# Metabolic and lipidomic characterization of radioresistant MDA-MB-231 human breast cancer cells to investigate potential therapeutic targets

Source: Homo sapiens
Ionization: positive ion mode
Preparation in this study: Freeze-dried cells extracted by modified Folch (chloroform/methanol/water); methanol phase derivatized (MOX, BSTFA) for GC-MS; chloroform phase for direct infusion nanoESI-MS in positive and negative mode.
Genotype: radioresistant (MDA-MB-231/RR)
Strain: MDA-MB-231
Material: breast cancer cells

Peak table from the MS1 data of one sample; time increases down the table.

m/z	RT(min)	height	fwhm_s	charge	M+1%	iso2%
578.0	0.61	3.0e4	2	-	-	-
821.4	0.61	2.7e4	2	-	-	-
580.1	0.61	2.2e4	6	-	-	-
806.5	0.61	2.0e4	4	-	-	-
719.6	0.61	2.0e4	1	-	-	-
640.3	0.61	2.0e4	6	-	-	-
578.7	0.61	3.8e4	8	-	-	-
986.3	0.61	2.3e4	8	-	-	-
747.5	0.61	2.2e4	6	-	-	-
624.8	0.61	3.0e4	3	-	-	-
735.5	0.61	2.1e4	1	-	-	-
704.6	0.61	2.1e4	1	-	-	-
704.9	0.61	2.0e4	3	-	-	-
835.7	0.61	2.0e4	4	-	-	-
1015.1	0.61	1.9e4	10	-	-	-
785.1	0.61	2.7e4	5	-	-	-
703.9	0.61	2.6e4	13	-	-	-
958.1	0.61	2.3e4	3	-	-	-
584.3	0.61	1.9e4	4	-	-	-
1168.4	0.61	3.2e4	5	-	-	-
686.7	0.61	2.5e4	4	-	-	-
607.0	0.61	2.1e4	3	-	-	-
812.4	0.61	2.1e4	11	1	81	-
686.4	0.61	2.1e4	6	-	-	-
622.6	0.61	1.9e4	1	-	-	-
1033.5	0.62	2.5e4	4	-	-	-
806.3	0.62	2.3e4	11	-	-	-
1038.9	0.62	2.1e4	10	-	-	-
985.6	0.62	1.9e4	3	-	-	-
608.6	0.62	3.9e4	4	-	-	-
684.1	0.62	3.3e4	5	-	-	-
768.4	0.62	2.6e4	7	-	-	-
657.0	0.62	2.4e4	3	-	-	-
1039.7	0.62	2.2e4	7	-	-	-
688.0	0.62	2.2e4	4	-	-	-
507.2	0.62	2.1e4	1	-	-	-
758.6	0.62	3.7e4	17	-	-	-
820.8	0.62	3.0e4	16	-	-	-
1169.2	0.62	2.3e4	9	-	-	-
641.1	0.62	2.2e4	12	-	-	-
